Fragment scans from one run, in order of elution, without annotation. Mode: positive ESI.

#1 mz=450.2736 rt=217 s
133.084: 100%
139.101: 13%
159.099: 9%
203.126: 9%
239.150: 15%
265.157: 10%
270.126: 12%
270.916: 10%
271.153: 13%
277.112: 11%
283.178: 10%
320.043: 14%
323.193: 14%
328.117: 10%
339.218: 9%
344.675: 13%
346.162: 9%
354.207: 12%
360.178: 11%
420.975: 9%
447.752: 14%
448.246: 9%

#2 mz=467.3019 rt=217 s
102.068: 14%
117.096: 9%
121.105: 8%
133.087: 100%
134.099: 6%
167.081: 8%
171.078: 7%
175.111: 6%
177.114: 56%
177.147: 9%
178.118: 9%
188.114: 7%
199.108: 7%
213.089: 6%
221.146: 11%
223.059: 7%
240.107: 7%
265.161: 6%
283.175: 12%
331.178: 8%
336.208: 8%
363.204: 6%

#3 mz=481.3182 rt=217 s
133.087: 100%
140.064: 25%
167.082: 17%
211.061: 17%
227.083: 22%
228.001: 25%
230.990: 19%
280.032: 16%
283.067: 23%
290.789: 20%
296.212: 19%
300.065: 17%
323.155: 18%
372.953: 17%
382.201: 16%
385.014: 15%
403.121: 16%
405.183: 22%
430.081: 22%
437.114: 26%
443.272: 22%
464.234: 18%

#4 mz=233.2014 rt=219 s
101.063: 5%
134.072: 5%
141.067: 3%
151.122: 70%
152.068: 5%
152.123: 8%
157.005: 4%
164.091: 5%
167.918: 5%
172.044: 4%
173.042: 4%
177.026: 5%
195.978: 4%
197.094: 6%
200.026: 4%
201.148: 5%
205.032: 4%
207.081: 5%
217.092: 5%
218.043: 4%
225.094: 4%
233.203: 100%

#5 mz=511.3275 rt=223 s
115.080: 15%
120.077: 12%
124.082: 12%
131.070: 10%
133.088: 100%
134.093: 11%
144.076: 18%
155.093: 12%
177.109: 25%
199.123: 14%
215.092: 11%
221.138: 12%
237.104: 10%
261.087: 9%
298.051: 10%
351.217: 9%
355.141: 11%
373.145: 15%
391.143: 9%
397.247: 15%
433.189: 12%
479.374: 10%

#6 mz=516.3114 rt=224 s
124.080: 20%
131.071: 37%
133.085: 65%
134.086: 20%
157.086: 13%
167.083: 13%
175.100: 28%
177.112: 100%
183.082: 13%
190.115: 18%
213.091: 43%
218.154: 27%
239.142: 13%
268.180: 16%
312.201: 38%
312.947: 13%
391.207: 13%
392.133: 17%
412.124: 12%
469.291: 14%
471.232: 12%
474.268: 18%

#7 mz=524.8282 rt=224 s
100.110: 15%
102.070: 27%
131.075: 14%
133.086: 100%
146.093: 16%
175.098: 24%
177.113: 73%
177.140: 13%
196.139: 11%
196.907: 17%
213.094: 13%
221.136: 18%
223.143: 12%
235.038: 13%
251.118: 11%
283.178: 12%
311.186: 12%
312.199: 25%
313.200: 20%
374.164: 12%
399.092: 12%
423.024: 11%

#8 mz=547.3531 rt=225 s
102.066: 10%
133.085: 100%
155.096: 17%
157.084: 18%
168.104: 12%
175.096: 15%
177.115: 53%
187.093: 14%
213.087: 21%
221.141: 27%
223.176: 10%
258.080: 10%
265.163: 25%
287.148: 11%
313.114: 12%
405.101: 11%
426.192: 13%
429.152: 11%
433.068: 12%
454.269: 10%
528.000: 11%
529.109: 16%

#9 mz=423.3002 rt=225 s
98.101: 4%
130.053: 3%
167.080: 5%
169.101: 32%
179.086: 4%
182.071: 6%
183.081: 6%
197.095: 15%
198.099: 8%
207.083: 9%
208.085: 4%
211.073: 8%
213.090: 4%
225.091: 100%
226.094: 19%
237.096: 5%
239.110: 9%
255.106: 3%
317.116: 4%
324.196: 53%
325.198: 14%
332.211: 3%

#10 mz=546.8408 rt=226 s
115.076: 15%
116.061: 15%
131.070: 20%
133.085: 69%
133.145: 14%
134.093: 20%
155.099: 39%
175.097: 26%
177.111: 100%
178.114: 22%
201.115: 14%
203.050: 15%
207.079: 16%
213.090: 17%
221.135: 19%
242.082: 16%
267.138: 17%
283.182: 17%
291.146: 16%
315.057: 27%
343.041: 15%
397.243: 16%

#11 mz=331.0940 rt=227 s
119.049: 26%
121.065: 11%
137.060: 5%
164.107: 100%
165.111: 13%
188.109: 6%
234.112: 5%
237.094: 5%

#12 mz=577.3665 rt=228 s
111.073: 9%
117.091: 12%
133.085: 100%
134.087: 9%
144.077: 10%
155.102: 25%
166.092: 10%
175.096: 16%
177.111: 59%
188.102: 11%
199.124: 9%
213.087: 9%
219.118: 10%
221.140: 26%
222.116: 7%
239.153: 8%
265.162: 12%
283.176: 21%
309.202: 9%
331.174: 7%
397.245: 7%
523.284: 9%

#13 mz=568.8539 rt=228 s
117.096: 12%
131.074: 12%
133.086: 100%
136.105: 9%
151.100: 11%
164.116: 9%
177.116: 31%
178.122: 18%
197.125: 10%
203.133: 13%
221.143: 13%
223.154: 10%
326.203: 11%
331.098: 11%
341.116: 9%
347.178: 11%
390.164: 10%
397.244: 14%
398.953: 9%
430.239: 16%
471.193: 10%
502.002: 11%

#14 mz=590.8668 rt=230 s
102.068: 13%
133.085: 100%
155.099: 14%
159.040: 8%
164.101: 19%
177.113: 50%
178.116: 8%
179.135: 12%
199.130: 15%
219.122: 8%
221.128: 13%
221.146: 15%
267.084: 10%
299.781: 15%
374.744: 8%
406.106: 10%
440.407: 9%
475.305: 9%
479.963: 8%
482.197: 10%
492.232: 8%
557.808: 8%

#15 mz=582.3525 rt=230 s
111.074: 12%
133.086: 100%
135.112: 13%
144.078: 14%
166.086: 12%
177.114: 82%
178.120: 21%
194.088: 13%
197.138: 13%
220.131: 10%
221.138: 11%
315.067: 12%
324.186: 11%
360.096: 13%
376.181: 11%
445.262: 12%
446.039: 17%
506.073: 12%
520.990: 13%
536.295: 13%
558.013: 46%
579.827: 12%

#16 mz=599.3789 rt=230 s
102.066: 7%
122.066: 7%
124.083: 10%
129.068: 6%
131.070: 6%
133.086: 100%
133.130: 6%
146.091: 15%
155.101: 8%
175.095: 8%
177.114: 37%
178.120: 11%
219.130: 6%
221.135: 13%
222.150: 6%
250.964: 6%
252.107: 6%
265.134: 5%
265.161: 7%
309.192: 6%
327.114: 6%
330.062: 7%

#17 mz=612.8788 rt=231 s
102.068: 11%
117.091: 12%
131.069: 21%
133.086: 100%
134.092: 9%
155.098: 12%
177.112: 66%
201.046: 11%
213.096: 9%
221.139: 28%
270.144: 10%
304.082: 10%
306.145: 9%
313.206: 11%
324.195: 10%
327.208: 13%
332.134: 9%
413.100: 10%
438.222: 9%
478.986: 11%
479.244: 11%
566.288: 10%

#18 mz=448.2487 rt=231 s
125.061: 8%
141.077: 6%
165.075: 6%
166.077: 9%
178.127: 8%
181.106: 8%
183.079: 7%
187.020: 6%
197.099: 34%
198.104: 8%
201.091: 6%
225.090: 68%
226.096: 14%
229.046: 9%
235.078: 7%
237.089: 100%
238.092: 14%
262.071: 6%
331.129: 59%
332.130: 18%
349.149: 10%
416.205: 10%

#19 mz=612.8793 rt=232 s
102.067: 23%
117.090: 19%
133.082: 100%
133.113: 20%
142.093: 15%
144.078: 20%
177.110: 53%
217.040: 20%
228.098: 14%
236.064: 14%
300.149: 16%
371.231: 18%
407.136: 15%
417.498: 17%
480.176: 15%
486.161: 17%
514.891: 15%
516.064: 16%
558.004: 14%
566.285: 16%
567.281: 15%
568.292: 18%

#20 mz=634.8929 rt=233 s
102.067: 6%
121.063: 8%
133.087: 100%
142.094: 7%
146.095: 6%
155.100: 8%
176.088: 7%
177.114: 58%
199.135: 7%
221.138: 6%
227.116: 6%
243.150: 6%
252.166: 7%
270.040: 6%
289.052: 6%
292.159: 10%
299.091: 8%
325.108: 8%
353.219: 9%
364.044: 6%
481.257: 6%
632.193: 7%

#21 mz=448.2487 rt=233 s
98.100: 5%
100.114: 9%
107.048: 30%
197.095: 7%
209.093: 6%
213.091: 5%
215.043: 4%
223.084: 6%
225.063: 5%
225.094: 66%
226.096: 14%
237.094: 23%
243.104: 14%
313.124: 53%
314.122: 8%
324.199: 4%
331.134: 100%
332.130: 11%
342.210: 10%
343.208: 7%
344.798: 4%
388.108: 7%

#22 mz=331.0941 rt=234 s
119.050: 50%
120.051: 21%
120.083: 4%
121.068: 5%
124.114: 4%
126.126: 4%
145.101: 4%
149.061: 6%
164.108: 100%
165.109: 7%
172.118: 4%
180.004: 4%
193.031: 6%
223.073: 4%
232.066: 4%
237.018: 4%
248.217: 4%
267.039: 4%
271.208: 6%
285.117: 4%
289.128: 4%
312.990: 4%

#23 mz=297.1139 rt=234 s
166.066: 100%
167.070: 9%
297.114: 95%

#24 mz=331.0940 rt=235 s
105.071: 14%
106.067: 8%
107.049: 14%
116.973: 8%
119.049: 66%
120.051: 10%
142.082: 9%
146.070: 9%
149.059: 8%
149.114: 8%
164.107: 100%
166.135: 13%
172.940: 8%
175.049: 8%
175.152: 8%
192.109: 9%
195.118: 10%
223.015: 8%
225.093: 8%
233.090: 9%
237.099: 10%
303.085: 8%

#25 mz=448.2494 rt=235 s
100.111: 15%
107.049: 33%
108.049: 8%
121.067: 9%
124.083: 10%
125.068: 10%
195.061: 10%
209.937: 8%
213.095: 11%
218.156: 19%
225.092: 19%
240.122: 8%
241.092: 20%
243.100: 9%
252.043: 8%
253.051: 8%
313.125: 9%
331.135: 100%
332.133: 24%
352.186: 8%
430.233: 21%
431.244: 11%

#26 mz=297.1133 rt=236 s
115.055: 3%
139.051: 6%
140.052: 9%
166.065: 100%
167.068: 15%
297.116: 74%

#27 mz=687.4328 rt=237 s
113.063: 8%
117.093: 13%
133.087: 100%
155.101: 8%
166.089: 14%
177.113: 29%
199.128: 28%
219.122: 12%
221.131: 10%
223.157: 8%
225.097: 9%
243.133: 12%
265.165: 19%
267.166: 8%
267.189: 12%
283.184: 10%
305.198: 9%
309.190: 22%
312.202: 8%
602.067: 10%
678.915: 8%
679.415: 11%

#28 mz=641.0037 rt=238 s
107.051: 13%
131.075: 17%
136.930: 11%
207.941: 14%
253.083: 15%
306.241: 17%
311.079: 11%
312.202: 14%
318.212: 12%
326.152: 11%
329.958: 16%
401.163: 13%
458.017: 11%
469.097: 11%
484.210: 12%
518.734: 12%
542.022: 12%
593.339: 13%
601.971: 15%
602.021: 100%
639.223: 11%
639.376: 12%

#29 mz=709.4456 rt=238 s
124.080: 32%
133.089: 100%
146.093: 16%
155.082: 15%
155.099: 14%
175.101: 33%
177.118: 55%
178.114: 26%
188.099: 15%
197.108: 17%
199.128: 17%
201.111: 12%
219.123: 18%
221.137: 30%
265.083: 12%
287.166: 14%
459.275: 17%
461.218: 14%
465.271: 17%
538.716: 14%
701.437: 19%
709.448: 14%

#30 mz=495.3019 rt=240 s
102.068: 26%
116.115: 20%
120.035: 20%
124.084: 44%
133.086: 100%
134.089: 60%
139.059: 19%
146.093: 31%
155.099: 21%
177.111: 27%
221.137: 25%
239.125: 17%
240.112: 18%
254.067: 17%
258.110: 17%
298.027: 19%
338.237: 19%
354.167: 19%
369.075: 19%
375.153: 20%
388.086: 24%
405.100: 26%

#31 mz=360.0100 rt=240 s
101.991: 17%
119.056: 13%
121.066: 27%
131.045: 18%
131.087: 14%
133.088: 22%
147.119: 14%
169.102: 15%
182.075: 15%
197.095: 45%
198.097: 26%
207.086: 23%
210.059: 15%
212.978: 14%
225.090: 100%
233.088: 18%
234.153: 14%
253.086: 27%
278.103: 14%
305.176: 14%
317.211: 14%
331.139: 32%

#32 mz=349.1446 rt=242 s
107.051: 70%
107.078: 23%
120.057: 21%
163.016: 21%
165.070: 28%
167.082: 27%
168.108: 22%
181.103: 20%
190.074: 27%
191.083: 31%
195.035: 24%
196.086: 45%
197.094: 35%
205.063: 20%
207.085: 44%
209.094: 67%
226.098: 19%
237.092: 100%
252.104: 28%
313.118: 79%
314.128: 47%
331.131: 34%

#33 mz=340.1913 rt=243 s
107.051: 4%
119.049: 5%
133.065: 4%
135.048: 6%
167.083: 4%
185.097: 9%
195.082: 9%
198.071: 8%
213.092: 11%
223.076: 7%
241.087: 100%
242.091: 11%

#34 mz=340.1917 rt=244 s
102.063: 5%
107.043: 6%
119.058: 6%
133.069: 9%
139.052: 6%
146.070: 5%
165.072: 5%
185.098: 9%
195.079: 14%
197.026: 5%
198.072: 10%
206.105: 6%
211.082: 7%
213.093: 17%
219.016: 5%
225.095: 7%
241.087: 100%
242.087: 18%
245.094: 5%
257.098: 8%
257.147: 5%
315.135: 5%

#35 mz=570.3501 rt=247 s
102.067: 30%
113.107: 14%
133.086: 100%
144.079: 18%
158.059: 13%
166.091: 16%
177.115: 52%
179.070: 12%
179.123: 13%
186.961: 12%
194.007: 15%
196.092: 16%
218.157: 14%
221.143: 20%
265.172: 12%
267.185: 12%
278.184: 13%
309.191: 17%
343.134: 18%
373.049: 12%
426.160: 13%
531.105: 12%

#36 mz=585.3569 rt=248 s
133.086: 100%
144.073: 11%
153.082: 14%
155.098: 15%
166.090: 15%
177.111: 62%
178.115: 12%
207.150: 11%
210.119: 12%
221.140: 28%
225.091: 14%
239.144: 12%
261.153: 12%
267.032: 11%
351.190: 11%
374.162: 11%
431.249: 11%
449.169: 32%
475.987: 12%
479.199: 11%
544.286: 11%
558.006: 42%

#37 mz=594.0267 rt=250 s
102.068: 59%
111.076: 22%
124.080: 23%
133.087: 100%
139.013: 19%
169.119: 19%
173.104: 19%
175.082: 20%
177.116: 20%
177.136: 14%
178.118: 14%
187.094: 14%
191.983: 13%
211.078: 16%
228.977: 14%
295.211: 14%
340.197: 29%
430.058: 14%
478.202: 23%
480.191: 13%
510.201: 18%
533.229: 16%

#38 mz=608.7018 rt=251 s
102.973: 11%
115.078: 10%
133.087: 52%
159.108: 11%
168.117: 11%
175.095: 19%
176.102: 15%
177.113: 100%
178.117: 10%
220.052: 15%
233.086: 13%
235.018: 11%
293.179: 16%
301.154: 12%
327.206: 11%
367.125: 11%
435.172: 11%
438.224: 12%
476.080: 11%
584.655: 17%
589.107: 11%
592.544: 16%

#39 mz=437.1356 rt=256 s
128.018: 7%
167.994: 100%
168.996: 21%
169.995: 10%
181.972: 15%
182.008: 7%
193.072: 6%
197.093: 6%
197.837: 9%
211.079: 7%
225.092: 86%
226.094: 7%
227.104: 14%
238.975: 7%
270.150: 7%
303.167: 7%
341.236: 6%
371.122: 6%
384.128: 5%
392.078: 8%
393.080: 12%
420.157: 6%

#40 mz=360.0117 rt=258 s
105.034: 18%
107.049: 100%
108.055: 18%
119.051: 21%
129.072: 18%
163.129: 18%
183.082: 32%
196.105: 19%
197.096: 38%
211.117: 20%
225.089: 29%
252.231: 48%
253.083: 71%
253.236: 24%
254.093: 37%
255.100: 17%
276.106: 31%
280.977: 22%
299.178: 17%
331.133: 35%
343.137: 36%
358.176: 27%

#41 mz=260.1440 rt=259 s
117.071: 8%
119.046: 3%
130.024: 4%
143.077: 4%
145.083: 4%
148.039: 14%
148.087: 5%
157.091: 3%
159.048: 2%
163.038: 34%
163.075: 4%
172.075: 3%
177.095: 3%
179.155: 6%
181.063: 2%
203.095: 2%
215.085: 2%
217.146: 2%
236.010: 2%
258.127: 2%
258.272: 3%
260.144: 100%

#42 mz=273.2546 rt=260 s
102.082: 4%
146.060: 5%
155.147: 23%
158.070: 8%
159.082: 4%
166.082: 6%
173.074: 6%
175.070: 3%
192.098: 4%
194.090: 4%
207.049: 4%
212.203: 100%
213.121: 4%
213.204: 22%
216.104: 5%
239.103: 4%
247.111: 4%
254.121: 4%
256.123: 4%

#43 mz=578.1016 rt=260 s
102.058: 14%
102.071: 18%
113.062: 19%
131.069: 21%
133.085: 100%
155.103: 15%
166.090: 15%
177.113: 77%
178.091: 17%
192.040: 23%
201.111: 14%
221.140: 46%
226.091: 15%
237.103: 16%
273.076: 14%
280.200: 18%
324.978: 14%
331.004: 18%
332.143: 20%
507.272: 14%
525.288: 20%
543.313: 14%

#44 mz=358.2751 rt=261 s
107.051: 100%
108.053: 11%
142.075: 5%
149.130: 8%
150.109: 6%
163.124: 8%
171.107: 5%
182.190: 7%
189.172: 7%
197.102: 5%
211.008: 6%
225.098: 17%
246.088: 6%
246.128: 6%
250.103: 7%
252.235: 51%
253.227: 14%
258.090: 11%
274.080: 29%
278.150: 7%
312.039: 7%
358.277: 11%

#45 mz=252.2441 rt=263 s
95.079: 2%
119.047: 3%
119.089: 4%
124.097: 3%
125.108: 16%
126.112: 2%
143.064: 3%
152.069: 2%
153.137: 5%
166.792: 1%
170.126: 3%
170.165: 22%
171.115: 3%
171.170: 4%
172.022: 2%
178.073: 3%
191.958: 3%
208.188: 4%
212.138: 1%
215.089: 2%
250.251: 3%
252.245: 100%

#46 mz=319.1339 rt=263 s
107.049: 39%
119.051: 22%
154.076: 32%
155.083: 13%
157.060: 9%
167.086: 9%
169.102: 49%
171.078: 12%
178.077: 12%
179.085: 38%
180.091: 14%
182.073: 11%
197.097: 100%
198.136: 8%
207.082: 11%
210.071: 17%
212.083: 9%
213.092: 34%
214.093: 12%
218.162: 8%
225.090: 60%
236.106: 12%

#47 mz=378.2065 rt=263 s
202.080: 9%
205.103: 4%
215.087: 100%
216.092: 18%
217.103: 96%
218.106: 15%
233.098: 13%
243.083: 15%
261.092: 20%
262.098: 6%
378.204: 3%

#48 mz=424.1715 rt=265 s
113.119: 4%
115.055: 4%
143.094: 5%
165.943: 4%
170.118: 100%
171.119: 11%
194.009: 62%
194.925: 3%
195.015: 7%
196.005: 11%
219.038: 3%
219.125: 4%
222.066: 4%
237.056: 5%
253.064: 4%
257.188: 10%
281.076: 11%
282.068: 4%
283.075: 4%
313.216: 4%
340.148: 4%
380.203: 8%

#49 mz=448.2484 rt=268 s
107.051: 17%
119.048: 17%
139.116: 11%
192.080: 11%
197.094: 33%
206.155: 28%
213.094: 31%
214.145: 12%
218.154: 69%
223.070: 12%
225.091: 100%
226.091: 27%
227.098: 13%
241.091: 14%
250.008: 11%
301.109: 11%
324.198: 24%
331.135: 12%
340.187: 18%
347.132: 12%
430.234: 37%
431.251: 15%

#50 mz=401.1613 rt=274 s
105.071: 14%
117.961: 14%
119.053: 100%
120.054: 25%
126.055: 12%
136.022: 14%
138.064: 12%
143.037: 17%
151.071: 13%
175.083: 15%
184.092: 13%
198.143: 12%
223.158: 15%
227.890: 12%
228.969: 14%
232.171: 22%
234.819: 12%
298.986: 14%
311.147: 14%
311.979: 13%
355.154: 16%
375.077: 12%

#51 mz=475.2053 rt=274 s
100.115: 6%
107.051: 20%
119.049: 5%
137.057: 6%
152.017: 6%
164.023: 10%
177.114: 4%
195.078: 4%
197.095: 7%
213.091: 23%
225.092: 100%
226.094: 18%
241.085: 4%
260.118: 4%
270.061: 83%
271.055: 7%
282.062: 5%
358.164: 6%
376.098: 30%
376.162: 4%
377.107: 6%
475.200: 17%

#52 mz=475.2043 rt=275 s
100.112: 9%
107.051: 7%
119.050: 9%
164.014: 6%
169.106: 6%
197.101: 21%
213.094: 13%
214.094: 5%
218.101: 5%
225.092: 100%
225.137: 4%
226.095: 17%
251.126: 16%
252.048: 6%
270.060: 48%
271.067: 10%
282.061: 12%
343.153: 5%
358.161: 4%
376.102: 25%
376.171: 4%
475.205: 22%

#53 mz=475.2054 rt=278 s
107.047: 4%
157.066: 3%
167.004: 4%
169.102: 23%
170.105: 5%
179.087: 8%
195.082: 6%
197.097: 43%
198.100: 6%
198.144: 4%
207.083: 6%
214.123: 4%
225.091: 100%
226.096: 18%
251.127: 6%
253.064: 3%
255.108: 4%
270.058: 4%
365.152: 3%
376.096: 20%
377.110: 8%
475.205: 4%

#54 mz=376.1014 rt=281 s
107.052: 5%
117.072: 31%
117.131: 5%
130.068: 8%
153.077: 5%
154.079: 6%
164.019: 8%
164.032: 8%
169.064: 5%
200.161: 5%
201.047: 5%
213.098: 6%
217.087: 7%
225.091: 25%
226.070: 5%
243.106: 16%
244.113: 100%
245.121: 8%
252.049: 5%
276.184: 5%
360.175: 75%
361.174: 8%

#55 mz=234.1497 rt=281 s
105.055: 3%
107.050: 100%
108.053: 19%
109.060: 5%
122.093: 3%
128.108: 5%
135.043: 4%
135.102: 3%
136.111: 8%
141.000: 3%
150.127: 5%
151.033: 12%
152.048: 3%
156.078: 8%
218.093: 5%
219.104: 4%

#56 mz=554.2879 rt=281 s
102.067: 14%
107.045: 15%
119.053: 17%
120.054: 12%
133.086: 25%
149.138: 12%
169.104: 23%
179.086: 15%
189.776: 12%
195.081: 17%
197.092: 25%
213.094: 85%
225.092: 100%
226.098: 13%
241.086: 23%
243.142: 16%
312.194: 26%
324.195: 78%
325.195: 22%
331.139: 33%
536.256: 12%
554.285: 20%

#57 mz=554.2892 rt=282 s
133.087: 8%
169.105: 5%
197.098: 34%
198.097: 6%
206.151: 6%
213.091: 37%
225.090: 100%
226.101: 11%
227.101: 8%
234.152: 5%
241.089: 26%
312.194: 7%
324.196: 55%
325.200: 5%
326.206: 6%
331.136: 10%
332.135: 5%
342.208: 9%
419.160: 6%
433.191: 7%
437.183: 7%
536.283: 18%

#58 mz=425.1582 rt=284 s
95.054: 14%
119.049: 20%
121.053: 14%
122.990: 11%
123.069: 12%
133.027: 12%
148.081: 11%
173.077: 12%
173.096: 10%
211.076: 10%
213.096: 18%
225.090: 21%
237.093: 12%
281.159: 9%
334.137: 10%
334.168: 12%
335.193: 11%
339.069: 12%
392.066: 12%
408.143: 12%
423.209: 10%
425.157: 100%

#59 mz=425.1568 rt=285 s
132.057: 7%
137.056: 9%
154.999: 6%
157.098: 9%
182.108: 8%
183.006: 7%
183.084: 7%
197.097: 13%
203.027: 6%
211.076: 6%
213.097: 11%
225.091: 9%
225.201: 14%
251.125: 6%
251.211: 7%
268.107: 6%
293.084: 12%
310.143: 7%
318.029: 7%
320.178: 7%
404.052: 8%
425.159: 100%

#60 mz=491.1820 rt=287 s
100.114: 7%
107.049: 7%
119.052: 5%
136.076: 8%
167.994: 100%
168.997: 7%
169.996: 4%
197.095: 8%
218.155: 29%
219.165: 5%
225.093: 73%
226.097: 11%
286.038: 3%
324.205: 5%
331.141: 3%
392.078: 28%
393.087: 8%
394.079: 4%

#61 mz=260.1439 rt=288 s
130.068: 3%
142.064: 3%
156.082: 65%
157.085: 2%
169.089: 3%
182.098: 3%
216.137: 2%
230.095: 3%
244.112: 7%
245.118: 19%
246.122: 8%
260.142: 100%

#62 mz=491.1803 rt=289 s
100.116: 12%
107.051: 9%
110.059: 10%
119.049: 19%
141.087: 11%
151.022: 10%
167.994: 89%
169.061: 9%
169.989: 17%
173.094: 12%
185.131: 10%
197.095: 10%
213.091: 12%
218.155: 29%
225.091: 100%
226.099: 36%
244.117: 13%
252.233: 12%
259.068: 10%
392.077: 58%
430.234: 11%
491.186: 13%

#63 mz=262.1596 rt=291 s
128.060: 4%
156.082: 100%
157.085: 16%
170.098: 37%
171.100: 4%
215.088: 3%
244.113: 4%
245.122: 6%
246.130: 3%
247.137: 4%
260.143: 11%
262.162: 21%

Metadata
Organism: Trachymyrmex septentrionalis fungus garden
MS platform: maXis
Study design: Fungus gardens of the ant Trachymyrmex septentrionalis were extracted and profiled by LC-MS/MS for metabolomics. Samples are numbered fungus garden extracts with no explicit treatment groups, alongside methanol blanks and standard mixes.
Method: C18 UHPLC, maXis Q-TOF ESI
Material: fungus garden
Extract: DCM:MeOH 2:1
Study: 20180213 NSF FGA metadata MassIVE
MassIVE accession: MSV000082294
